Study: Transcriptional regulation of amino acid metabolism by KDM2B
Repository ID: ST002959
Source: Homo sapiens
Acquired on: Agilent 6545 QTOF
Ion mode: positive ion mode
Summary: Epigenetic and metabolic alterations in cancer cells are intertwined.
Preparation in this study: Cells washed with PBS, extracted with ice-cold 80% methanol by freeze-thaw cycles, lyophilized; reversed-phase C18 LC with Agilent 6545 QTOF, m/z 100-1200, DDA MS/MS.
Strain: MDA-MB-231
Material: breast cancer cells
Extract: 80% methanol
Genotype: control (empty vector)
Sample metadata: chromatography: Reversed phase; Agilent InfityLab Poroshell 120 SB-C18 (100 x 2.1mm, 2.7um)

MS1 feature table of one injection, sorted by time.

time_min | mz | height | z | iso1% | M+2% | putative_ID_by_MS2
3.98 | 297.029 | 1.6e6 | 1 | 14 | - |
4.00 | 491.143 | 2.2e6 | 1 | 23 | - |
4.08 | 434.121 | 4.0e6 | 1 | 19 | 4 | C16H24N3O9S+
4.17 | 328.138 | 2.8e6 | 1 | 17 | 2 |
4.27 | 219.134 | 1.7e6 | - | - | - | Serylleucine, C9H18N2O4 [M+H]+
4.28 | 232.154 | 8.6e7 | 1 | 12 | 1 | C11H22NO4+
4.30 | 246.144 | 1.8e6 | - | - | - |
4.34 | 88.076 | 6.6e6 | - | - | - |
4.34 | 170.096 | 3.5e6 | - | - | - |
4.35 | 133.079 | 1.7e6 | - | - | - |
4.37 | 175.090 | 2.3e6 | - | - | - |
4.45 | 237.123 | 2.8e6 | - | - | - | C12H17N2O3+
4.46 | 291.172 | 3.0e6 | 1 | 13 | - |
4.48 | 220.118 | 2.4e8 | 1 | 10 | 1 |
4.48 | 265.175 | 7.3e6 | 1 | 12 | - |
4.48 | 242.099 | 2.8e6 | 1 | 9 | - |
4.48 | 202.107 | 2.7e6 | - | - | - |
4.48 | 320.042 | 2.7e6 | 1 | 13 | 12 |
4.48 | 246.114 | 2.6e6 | - | - | - |
4.48 | 319.034 | 2.4e6 | - | - | - |
4.50 | 203.138 | 5.1e6 | 1 | 9 | - |
4.52 | 100.076 | 1.6e6 | - | - | - |
4.60 | 195.122 | 2.4e6 | 1 | 8 | - |
4.60 | 233.149 | 1.6e6 | - | - | - |
4.62 | 247.128 | 2.5e6 | 1 | 11 | - | C10H19N2O5+
4.63 | 493.196 | 2.0e6 | 1 | 21 | 2 |
4.66 | 261.144 | 4.4e6 | 1 | 11 | 1 |
4.96 | 152.128 | 2.5e6 | - | - | - | C6H18NO3+
4.96 | 180.159 | 1.6e6 | - | - | - |
5.20 | 146.117 | 5.5e6 | 1 | 7 | - |
5.22 | 205.097 | 1.5e8 | 1 | 12 | 1 |
5.22 | 188.070 | 4.8e7 | 1 | 12 | - |
5.22 | 409.187 | 7.7e6 | 1 | 22 | 3 | C22H25N4O4+
5.22 | 305.021 | 2.7e6 | 1 | 12 | 12 |
5.22 | 159.091 | 1.9e6 | - | - | - |
5.34 | 208.063 | 2.7e6 | 1 | 8 | - |
5.34 | 314.091 | 2.7e6 | 1 | 12 | 4 |
5.34 | 144.065 | 1.8e6 | 1 | 7 | - |
5.34 | 222.079 | 1.7e6 | 1 | 9 | - | C8H16NO4S+
5.35 | 298.096 | 2.5e7 | 1 | 11 | 4 | 5'-methylthioadenosine, C11H15N5O3S [M+H]+
5.35 | 192.069 | 3.7e6 | - | - | - | C7H14NO3S+
5.42 | 135.101 | 2.7e6 | - | - | - |
5.50 | 295.128 | 2.6e6 | 1 | 16 | 2 |
5.52 | 256.175 | 2.1e6 | 1 | 11 | - |
5.52 | 239.148 | 1.7e6 | 1 | 11 | - | C10H23O6+
5.66 | 246.169 | 4.0e6 | 1 | 12 | - |
5.68 | 136.989 | 2.1e6 | - | - | - |
5.69 | 258.662 | 1.5e6 | 2 | 28 | - |
5.70 | 196.002 | 7.1e6 | - | - | - |
5.73 | 231.170 | 3.4e6 | - | - | - | C11H23N2O3+
5.82 | 163.976 | 6.7e6 | - | - | - |
5.84 | 115.075 | 4.3e7 | 1 | 7 | - | C6H11O2+
5.84 | 132.102 | 5.1e6 | - | - | - |
5.84 | 97.065 | 3.5e6 | 1 | 6 | - |
5.85 | 180.102 | 3.6e6 | - | - | - |
5.87 | 130.159 | 5.3e6 | 1 | 8 | - |
5.91 | 261.144 | 1.9e6 | - | - | - | gamma-Glutamylleucine, C11H20N2O5 [M+H]+
5.92 | 157.133 | 1.9e6 | - | - | - |
5.92 | 527.180 | 1.6e6 | 1 | 21 | 4 |
5.97 | 114.092 | 7.4e6 | - | - | - | C6H12NO+
6.10 | 335.105 | 1.7e6 | 1 | 17 | 5 |
6.23 | 442.146 | 2.0e6 | 1 | 21 | 3 | folic acid, C19H19N7O6 [M+H]+
6.25 | 300.201 | 2.2e6 | 1 | 13 | - |
6.34 | 234.133 | 7.7e7 | 1 | 12 | 1 | C10H20NO5+
6.34 | 305.187 | 5.5e6 | 1 | 14 | - |
6.34 | 279.190 | 5.1e6 | 1 | 13 | - |
6.34 | 260.129 | 3.7e6 | - | - | - |
6.38 | 454.247 | 7.2e6 | 2 | 52 | - |
6.52 | 265.154 | 3.1e6 | 1 | 15 | 1 |
6.62 | 194.081 | 4.7e6 | 1 | 10 | - | C10H11NO3 [M+H]+
6.62 | 239.138 | 2.1e6 | 1 | 12 | - | C12H19N2O3+
6.85 | 344.227 | 4.7e6 | 1 | 14 | 2 | C14H30O8 [M+NH4]+
6.85 | 318.190 | 1.5e6 | - | - | - |
6.90 | 329.149 | 1.8e6 | 1 | 21 | - |
6.92 | 113.096 | 3.5e6 | - | - | - |
6.92 | 149.117 | 3.4e6 | 1 | 8 | - |
6.96 | 219.112 | 1.5e6 | - | - | - |
7.07 | 149.117 | 1.5e6 | 1 | 8 | - |
7.24 | 245.185 | 9.5e6 | 1 | 14 | 1 |
7.37 | 388.254 | 7.4e6 | 1 | 18 | 3 |
7.79 | 335.105 | 3.7e7 | 1 | 18 | 4 |
7.80 | 904.871 | 1.5e6 | 1 | 7 | - |
7.82 | 948.086 | 3.2e6 | 1 | 10 | - |
7.82 | 948.287 | 2.8e6 | 1 | 4 | - |
7.82 | 790.240 | 2.5e6 | - | - | - |
7.82 | 948.487 | 2.2e6 | - | - | - |
7.82 | 947.885 | 2.2e6 | 1 | 24 | - |
7.82 | 790.074 | 2.1e6 | 3 | 106 | - |
7.82 | 677.495 | 2.0e6 | - | - | - |
7.82 | 677.637 | 1.9e6 | - | - | - |
7.82 | 646.626 | 1.8e6 | - | - | - |
7.82 | 592.933 | 1.7e6 | - | - | - |
7.82 | 593.057 | 1.7e6 | - | - | - |
7.82 | 905.071 | 1.6e6 | - | - | - |
7.82 | 646.770 | 1.6e6 | - | - | - |
7.82 | 677.349 | 1.5e6 | - | - | - |
7.82 | 646.481 | 1.5e6 | - | - | - |
7.84 | 432.280 | 6.0e6 | 1 | 20 | 4 |
7.99 | 279.169 | 9.1e6 | 1 | 16 | 1 | C15H23N2O3+
8.05 | 204.136 | 3.6e6 | 2 | 23 | - |
8.05 | 407.264 | 3.4e6 | 1 | 24 | 3 |
8.11 | 111.117 | 1.2e7 | 1 | 9 | - | C8H15+
8.11 | 129.127 | 2.0e6 | - | - | - |
8.11 | 192.196 | 1.7e6 | 1 | 11 | - |
8.24 | 476.307 | 4.8e6 | 1 | 22 | 4 |
8.41 | 204.122 | 2.6e6 | 1 | 10 | - |
8.43 | 393.173 | 8.8e7 | 1 | 20 | 2 | Sparfloxacin, C19H22F2N4O3 [M+H]+
8.60 | 520.331 | 3.6e6 | 1 | 23 | 5 | undecaethylene glycol, C22H46O12 [M+NH4]+
8.66 | 185.164 | 4.6e6 | 1 | 10 | - |
8.68 | 238.107 | 1.7e6 | 1 | 14 | - |
8.92 | 564.358 | 1.9e6 | 1 | 26 | 6 | C24H54NO13+
8.94 | 163.133 | 2.0e7 | 1 | 9 | - |
8.94 | 180.159 | 8.9e6 | 1 | 9 | - |
8.94 | 208.190 | 3.9e6 | 1 | 12 | - |
8.94 | 117.091 | 3.9e6 | - | - | - |
8.95 | 185.164 | 4.3e6 | 1 | 10 | - |
9.10 | 109.101 | 1.2e8 | 1 | 9 | - |
9.10 | 127.112 | 2.5e7 | 1 | 9 | - | C8H15O+
9.10 | 145.122 | 2.3e7 | 1 | 9 | - | C8H17O2+
9.10 | 234.187 | 3.0e6 | - | - | - |
9.10 | 162.149 | 3.0e6 | - | - | - | C8H20NO2+
9.10 | 245.046 | 2.0e6 | 1 | 9 | 4 |
9.10 | 167.104 | 1.6e6 | 1 | 9 | - |
9.26 | 444.281 | 3.6e6 | 1 | 22 | 3 | C20H38N5O6+
9.28 | 309.126 | 8.1e6 | 1 | 16 | 4 |
9.28 | 642.189 | 1.8e6 | 1 | 29 | 9 |
9.31 | 720.374 | 1.6e6 | 3 | 113 | - |
9.39 | 353.116 | 1.2e7 | 1 | 17 | 4 |
9.39 | 199.180 | 4.3e6 | 1 | 12 | - | C11H23N2O+
9.42 | 309.126 | 1.3e7 | 1 | 15 | 4 |
9.48 | 702.697 | 2.7e6 | 3 | 98 | - |
9.49 | 163.133 | 6.6e6 | 1 | 9 | - |
9.49 | 208.190 | 2.0e6 | 1 | 10 | - |
9.49 | 180.159 | 1.8e6 | - | - | - |
9.59 | 353.117 | 1.9e7 | 1 | 18 | 4 |
9.60 | 254.102 | 1.7e6 | 1 | 14 | - |
9.60 | 183.078 | 1.6e6 | 1 | 14 | - | C6H15O4P [M+H]+
9.70 | 191.127 | 3.0e6 | 1 | 10 | - | C9H19O4+
9.70 | 101.060 | 1.5e6 | - | - | - |
9.72 | 199.180 | 2.5e7 | 1 | 13 | 1 | C11H23N2O+
9.76 | 337.259 | 2.1e6 | 1 | 18 | - |
9.76 | 292.201 | 1.9e6 | 1 | 17 | - |
9.77 | 479.286 | 2.1e6 | 1 | 26 | 4 | C24H39N4O6+
9.83 | 572.314 | 2.8e6 | 1 | 27 | 5 | C22H46N5O12+
9.83 | 335.105 | 1.9e6 | 1 | 19 | 5 | C16H19N2O4S+
9.86 | 355.063 | 2.2e7 | 1 | 20 | 4 |
9.86 | 171.149 | 6.4e6 | 1 | 9 | - | C9H19N2O+
9.87 | 206.138 | 1.6e6 | 1 | 10 | - |
10.07 | 199.180 | 1.1e7 | 1 | 12 | - | C11H23N2O+
10.10 | 456.126 | 2.3e7 | 1 | 23 | 7 |
10.27 | 169.133 | 6.9e6 | - | - | - |
10.55 | 771.436 | 2.3e6 | 2 | 81 | - |
10.69 | 216.159 | 1.5e6 | 1 | 11 | 6 | C11H22NO3+
10.74 | 367.132 | 2.2e6 | 1 | 18 | 4 |
10.88 | 456.125 | 2.9e7 | 1 | 24 | 8 |
10.89 | 335.105 | 1.7e6 | 1 | 17 | 4 | Penicillin G, C16H18N2O4S [M+H]+
10.91 | 236.073 | 2.6e6 | 1 | 12 | 5 |
11.00 | 367.132 | 4.4e6 | 1 | 18 | 4 |
11.15 | 179.106 | 1.6e6 | 1 | 13 | - | C11H15O2+
11.22 | 213.196 | 5.9e6 | 1 | 13 | - |
11.36 | 161.153 | 3.2e6 | 1 | 10 | - | C9H21O2+
11.36 | 143.143 | 2.3e6 | 1 | 10 | - |
11.40 | 223.144 | 2.2e6 | 1 | 13 | - |
11.43 | 679.437 | 1.4e7 | 1 | 37 | 8 |
11.43 | 340.222 | 7.3e6 | 2 | 38 | - |
11.50 | 227.211 | 1.5e6 | 1 | 13 | - |
11.54 | 213.195 | 1.9e6 | - | - | - |
11.69 | 133.101 | 1.1e7 | - | - | - | C10H13+
11.75 | 300.277 | 5.4e6 | 2 | 40 | - |
11.83 | 230.175 | 9.4e6 | 1 | 13 | 2 | C12H24NO3+
11.83 | 212.164 | 3.9e6 | 1 | 13 | - |
11.83 | 275.232 | 3.6e6 | - | - | - |
11.98 | 163.111 | 1.4e7 | 1 | 12 | - |
12.01 | 482.235 | 2.2e6 | 1 | 25 | 4 |
12.10 | 246.242 | 1.5e6 | 1 | 17 | - |
12.12 | 227.211 | 4.5e6 | 1 | 13 | - | C13H27N2O+
12.16 | 216.195 | 3.8e6 | 1 | 13 | - | C12H26NO2+
12.16 | 191.164 | 1.8e6 | - | - | - |
12.23 | 223.096 | 6.2e6 | 1 | 14 | - |
12.23 | 177.054 | 4.9e6 | - | - | - |
12.23 | 268.153 | 3.1e6 | 1 | 14 | - |
12.26 | 227.211 | 6.9e6 | 1 | 13 | - |
12.26 | 241.227 | 4.2e6 | 1 | 15 | - | C14H29N2O+
12.26 | 251.127 | 2.5e6 | 1 | 16 | - | C14H19O4+
12.40 | 240.159 | 1.6e6 | - | - | - |
12.45 | 182.985 | 2.0e6 | - | - | - |
12.46 | 232.190 | 1.5e6 | 1 | 13 | - | C12H26NO3+
12.53 | 307.096 | 1.8e6 | 1 | 21 | 3 | C19H15O4+
12.61 | 241.227 | 1.7e7 | 1 | 16 | 1 | C14H29N2O+
12.61 | 268.154 | 8.2e6 | 1 | 14 | - |
12.61 | 296.185 | 2.6e6 | 1 | 16 | - |
12.68 | 197.164 | 1.8e6 | 1 | 11 | - | C11H21N2O+
12.69 | 272.185 | 2.1e6 | 1 | 15 | - |
12.74 | 837.531 | 1.6e7 | 1 | 44 | 12 |
12.74 | 419.269 | 1.1e7 | 2 | 45 | - |
12.75 | 158.154 | 6.8e7 | 1 | 10 | - |
12.75 | 203.211 | 3.2e6 | 1 | 12 | - | C11H27N2O+
12.79 | 179.106 | 3.5e6 | - | - | - |
12.83 | 244.190 | 1.3e8 | 1 | 15 | 1 |
12.83 | 226.180 | 5.0e7 | 1 | 15 | 1 | C13H24NO2+
12.83 | 289.248 | 3.0e7 | 1 | 16 | 2 |
12.83 | 258.206 | 6.6e6 | 1 | 16 | - |
12.83 | 198.185 | 2.9e6 | - | - | - |
12.83 | 266.172 | 2.8e6 | 1 | 14 | - | C13H25NNaO3+
12.83 | 330.136 | 2.0e6 | 1 | 15 | - |
12.83 | 240.195 | 1.7e6 | - | - | - | C14H26NO2+
12.98 | 412.261 | 1.9e6 | 2 | 49 | - |
12.99 | 273.253 | 1.6e6 | 1 | 19 | - |
13.00 | 228.195 | 8.5e6 | 1 | 13 | - |
13.01 | 419.269 | 1.4e8 | 2 | 46 | - |
13.01 | 837.531 | 6.6e7 | 1 | 45 | 12 |
13.01 | 441.796 | 4.0e6 | 2 | 46 | - |
13.01 | 430.259 | 1.9e6 | 2 | 50 | - |
13.01 | 225.148 | 1.7e6 | - | - | - |
13.08 | 451.326 | 9.3e6 | 1 | 31 | 5 |
13.09 | 796.568 | 4.6e6 | 1 | 49 | 12 |
13.09 | 398.240 | 2.0e6 | 1 | 23 | - |
13.10 | 393.285 | 3.1e8 | 1 | 23 | 3 |
13.10 | 376.259 | 1.4e8 | 1 | 22 | 3 |
13.10 | 421.316 | 1.1e8 | 1 | 25 | 4 |
13.10 | 768.538 | 3.8e7 | 1 | 50 | 13 |
13.10 | 408.285 | 6.9e6 | 1 | 22 | 3 |
13.10 | 751.509 | 5.7e6 | 1 | 46 | 13 |
13.10 | 477.378 | 2.1e6 | 1 | 29 | 6 |
13.10 | 1143.790 | 2.0e6 | 1 | 79 | 28 |
13.12 | 449.347 | 9.4e6 | 1 | 27 | - |
13.12 | 463.327 | 3.5e6 | 1 | 28 | 6 |
13.21 | 219.159 | 1.6e6 | 1 | 12 | - |
13.30 | 241.227 | 3.0e6 | - | - | - | C14H29N2O+
13.39 | 211.180 | 3.2e6 | 1 | 12 | - |
13.59 | 311.184 | 1.1e7 | 1 | 18 | 2 |
13.59 | 356.242 | 1.8e6 | 1 | 21 | - |
13.67 | 211.180 | 4.4e6 | 1 | 13 | - | C12H23N2O+
13.68 | 411.271 | 3.0e6 | 2 | 48 | - |
13.75 | 295.190 | 3.5e6 | 1 | 17 | - |
13.84 | 463.294 | 2.6e6 | 2 | 47 | - |
13.86 | 274.273 | 7.6e6 | 1 | 17 | 2 |
13.87 | 195.101 | 1.1e7 | 1 | 12 | - |
13.87 | 167.070 | 1.7e6 | 1 | 10 | - |
13.90 | 260.185 | 1.9e6 | 1 | 11 | - | C13H26NO4+
13.95 | 528.667 | 2.5e6 | 3 | 81 | - |
13.97 | 294.227 | 2.6e6 | 1 | 14 | - |
13.99 | 214.252 | 1.5e6 | - | - | - |
14.03 | 241.227 | 2.6e6 | 1 | 16 | - | C14H29N2O+
14.06 | 149.012 | 3.8e6 | - | - | - |
14.06 | 230.247 | 3.1e6 | 1 | 15 | - | C14H32NO+
14.06 | 332.149 | 2.6e6 | 1 | 22 | - |
14.06 | 290.268 | 2.1e6 | 1 | 18 | - |
14.07 | 305.221 | 3.2e6 | 1 | 23 | 2 |
14.09 | 262.201 | 1.7e6 | 1 | 11 | - |
14.11 | 200.237 | 1.6e6 | 1 | 14 | - |
14.13 | 172.169 | 2.0e6 | 1 | 10 | - |
14.17 | 258.206 | 9.6e6 | 1 | 15 | - |
14.17 | 251.127 | 1.6e6 | 1 | 16 | - |
14.19 | 432.238 | 2.6e7 | 1 | 26 | 4 |
14.19 | 415.211 | 8.6e6 | 1 | 24 | 5 |
14.19 | 460.268 | 5.4e6 | 1 | 28 | 5 |
14.22 | 288.289 | 1.9e6 | 1 | 17 | - | C17H38NO2+
14.24 | 230.248 | 2.7e7 | 1 | 16 | 1 |
14.31 | 269.258 | 1.6e6 | 1 | 14 | - | C16H33N2O+
14.39 | 293.174 | 4.9e6 | 1 | 19 | - | C17H25O4+
14.46 | 272.221 | 1.7e6 | 1 | 17 | - |
14.48 | 291.101 | 2.0e6 | 1 | 22 | - |
14.48 | 325.200 | 1.7e6 | 1 | 20 | - |
14.61 | 228.195 | 1.3e7 | 1 | 13 | - | C13H26NO2+
14.61 | 242.211 | 5.3e6 | - | - | - |
14.67 | 304.299 | 8.0e6 | 1 | 24 | 2 |
14.67 | 269.258 | 1.9e6 | - | - | - |
14.94 | 343.295 | 4.8e6 | 1 | 19 | - | C19H39N2O3+
14.95 | 277.179 | 1.7e6 | 1 | 18 | - |
14.97 | 327.078 | 9.8e6 | 1 | 20 | - |
14.97 | 344.104 | 2.4e6 | 1 | 19 | - |
15.00 | 186.185 | 1.8e6 | - | - | - | C11H24NO+
15.05 | 296.221 | 6.2e7 | 1 | 21 | 2 |
15.05 | 107.049 | 5.1e6 | 1 | 7 | - |
15.05 | 365.140 | 1.6e6 | 1 | 20 | - |
15.11 | 235.169 | 1.7e7 | 1 | 16 | - |
15.13 | 427.117 | 2.5e7 | 1 | 26 | 5 |
15.17 | 332.330 | 2.5e6 | 1 | 25 | - |
15.21 | 242.283 | 2.3e6 | - | - | - |
15.21 | 269.258 | 1.6e6 | 1 | 21 | - | C16H33N2O+
15.22 | 324.263 | 4.1e6 | 1 | 16 | - |
15.22 | 298.346 | 2.4e6 | 1 | 19 | - |
15.24 | 279.206 | 1.4e8 | 1 | 17 | 1 |
15.24 | 219.174 | 1.5e7 | 1 | 15 | - |
15.24 | 557.406 | 2.1e6 | 1 | 37 | - | C32H53N4O4+
15.25 | 291.194 | 1.9e6 | 1 | 21 | - |
15.26 | 277.179 | 1.1e7 | 1 | 18 | - |
15.27 | 249.184 | 2.3e7 | 1 | 17 | 1 |
15.27 | 239.211 | 2.1e6 | 1 | 19 | - |
15.35 | 257.210 | 1.8e6 | - | - | - |
15.36 | 498.268 | 2.5e6 | 1 | 28 | 5 |
15.36 | 271.226 | 2.1e6 | 1 | 16 | - | C16H31O3+
15.39 | 258.279 | 8.2e7 | 1 | 19 | 2 |
15.39 | 360.180 | 1.7e6 | 1 | 22 | - |
15.40 | 332.330 | 7.3e6 | 1 | 23 | 3 |
15.44 | 162.989 | 1.9e6 | - | - | - |
15.47 | 425.137 | 1.9e6 | 1 | 29 | - |
15.56 | 279.158 | 2.7e7 | 1 | 18 | - |
15.57 | 149.023 | 4.7e6 | 1 | 7 | - |
15.57 | 181.049 | 3.4e6 | 1 | 10 | - |
15.57 | 163.039 | 2.7e6 | - | - | - |
15.59 | 313.143 | 2.0e7 | 1 | 21 | - |
15.59 | 91.054 | 2.2e6 | 1 | 8 | - |
15.59 | 358.201 | 2.0e6 | 1 | 21 | - |
15.59 | 330.169 | 1.6e6 | 1 | 21 | - |
15.63 | 307.201 | 5.0e7 | 1 | 19 | 2 |
15.63 | 219.174 | 3.5e7 | 1 | 16 | 1 |
15.63 | 338.231 | 5.6e6 | 1 | 19 | - | C19H32NO4+
15.63 | 503.148 | 3.3e6 | 1 | 36 | 6 |
15.63 | 329.182 | 2.2e6 | - | - | - |
15.63 | 407.126 | 2.0e6 | 1 | 21 | - |
15.63 | 352.259 | 1.7e6 | 1 | 17 | - |
15.63 | 306.193 | 1.5e6 | - | - | - |
15.64 | 310.200 | 7.7e7 | 1 | 19 | 2 |
15.64 | 332.330 | 1.2e7 | 1 | 23 | 2 |
15.64 | 247.169 | 6.4e6 | 1 | 19 | - | C16H23O2+
15.70 | 253.226 | 3.7e6 | 1 | 16 | - |
15.73 | 200.200 | 6.4e6 | 1 | 13 | - | C12H26NO+
15.81 | 291.206 | 1.2e8 | 1 | 18 | - |
15.81 | 219.174 | 9.6e7 | 1 | 17 | 1 |
15.81 | 336.263 | 8.3e6 | 1 | 19 | - |
15.81 | 685.605 | 5.9e6 | 1 | 48 | 13 |
15.81 | 581.404 | 4.1e6 | 1 | 36 | 7 |
15.81 | 323.232 | 2.5e6 | 1 | 19 | - |
15.83 | 293.174 | 2.9e6 | 1 | 18 | - |
15.95 | 271.226 | 2.0e7 | 1 | 16 | - |
15.95 | 285.241 | 1.8e7 | 1 | 18 | - | C17H33O3+
15.95 | 288.252 | 7.5e6 | 1 | 18 | - |
15.95 | 316.283 | 2.6e6 | 1 | 18 | - |
15.99 | 293.174 | 3.2e6 | 1 | 19 | - |
16.01 | 284.331 | 2.4e6 | - | - | - |
16.04 | 335.232 | 2.0e6 | 1 | 19 | - |
16.05 | 399.250 | 2.8e6 | 1 | 20 | - | C18H39O7P [M+H]+
16.09 | 255.231 | 1.9e6 | - | - | - | C16H31O2+
16.12 | 310.236 | 8.7e6 | 1 | 20 | - |
16.13 | 319.200 | 1.0e7 | 1 | 20 | 2 |
16.13 | 336.227 | 2.0e6 | 1 | 20 | - | C18H30N3O3+
16.15 | 360.361 | 3.4e6 | 1 | 27 | - |
16.15 | 299.304 | 1.6e6 | 1 | 17 | - |
16.28 | 288.252 | 4.0e6 | 1 | 16 | - | C16H34NO3+
16.28 | 271.226 | 3.1e6 | 1 | 16 | - | C16H31O3+
16.28 | 285.241 | 2.3e6 | 1 | 17 | - | C17H33O3+
16.28 | 253.215 | 1.6e6 | 1 | 17 | - |
16.29 | 304.248 | 3.4e6 | 1 | 19 | - |
16.29 | 199.168 | 1.6e6 | - | - | - |
16.38 | 360.361 | 6.1e6 | 1 | 26 | - |
16.40 | 284.294 | 1.9e6 | - | - | - |
16.40 | 325.320 | 1.6e6 | 1 | 21 | - |
16.45 | 228.195 | 1.2e7 | 1 | 14 | - | C13H26NO2+
16.45 | 271.226 | 5.3e6 | 1 | 16 | - | C16H31O3+
16.47 | 244.190 | 3.5e6 | - | - | - | C13H26NO3+
16.47 | 285.241 | 2.6e6 | 1 | 20 | - |
16.47 | 288.252 | 2.2e6 | 1 | 17 | - | C16H34NO3+
16.49 | 281.247 | 1.7e6 | 1 | 21 | - | C18H33O2+
16.71 | 271.226 | 2.9e6 | 1 | 16 | - | C16H31O3+
16.71 | 285.241 | 1.5e6 | 1 | 17 | - |
16.79 | 383.399 | 3.6e6 | 1 | 23 | - |
16.80 | 338.342 | 1.1e8 | 1 | 24 | 3 |
16.81 | 732.739 | 2.0e7 | 1 | 57 | 15 |
16.84 | 281.258 | 2.5e6 | 1 | 21 | - |
16.90 | 475.295 | 2.1e6 | 1 | 36 | - |
16.91 | 299.257 | 5.3e6 | 1 | 22 | - | C18H35O3+
16.92 | 313.272 | 4.1e6 | - | - | - |
16.97 | 419.315 | 2.0e7 | 1 | 30 | 5 | C26H43O4+
16.97 | 316.283 | 2.5e6 | 1 | 21 | - |
16.97 | 464.372 | 2.4e6 | - | - | - |
16.99 | 704.707 | 1.9e6 | 1 | 62 | 14 |
17.00 | 310.309 | 9.4e6 | 1 | 22 | 3 |
17.00 | 376.341 | 6.2e6 | 1 | 23 | 4 |
17.00 | 359.314 | 3.5e6 | 1 | 22 | - | MG 18:0, C21H42O4 [M+H]+
17.03 | 363.171 | 1.9e6 | 1 | 20 | - |
17.04 | 251.046 | 3.0e6 | 1 | 18 | - |
17.07 | 103.131 | 1.6e6 | - | - | - |
17.08 | 88.112 | 7.9e6 | - | - | - |
17.13 | 502.316 | 2.0e6 | 1 | 44 | - |
17.18 | 104.107 | 3.2e6 | - | - | - |
17.23 | 102.128 | 2.2e7 | - | - | - |
17.23 | 444.422 | 5.5e6 | - | - | - |
17.27 | 391.283 | 1.0e7 | 1 | 27 | - |
17.44 | 445.425 | 1.8e6 | - | - | - |
17.45 | 336.325 | 2.2e6 | 1 | 20 | - |
17.45 | 385.384 | 1.6e6 | - | - | - |
17.48 | 123.047 | 4.3e6 | - | - | - |
17.51 | 343.262 | 1.8e6 | - | - | - |
17.54 | 352.320 | 1.6e6 | 1 | 32 | - |
17.62 | 441.411 | 4.0e6 | - | - | - |
17.62 | 340.356 | 1.8e6 | 1 | 30 | - |
17.62 | 409.384 | 1.7e6 | - | - | - |
17.64 | 522.350 | 1.6e6 | 1 | 42 | - |
17.66 | 494.319 | 5.0e6 | 1 | 30 | - |
17.66 | 477.291 | 2.3e6 | 1 | 42 | - |
17.68 | 570.455 | 3.0e6 | 1 | 36 | - |
17.68 | 336.325 | 2.3e6 | 1 | 26 | - |
17.69 | 446.437 | 2.3e6 | - | - | - |
17.71 | 614.483 | 2.3e6 | 1 | 37 | - |
17.71 | 438.440 | 1.9e6 | - | - | - |
17.71 | 447.346 | 1.8e6 | - | - | - |
17.71 | 387.365 | 1.5e6 | - | - | - |
17.72 | 429.440 | 3.2e7 | - | - | - |
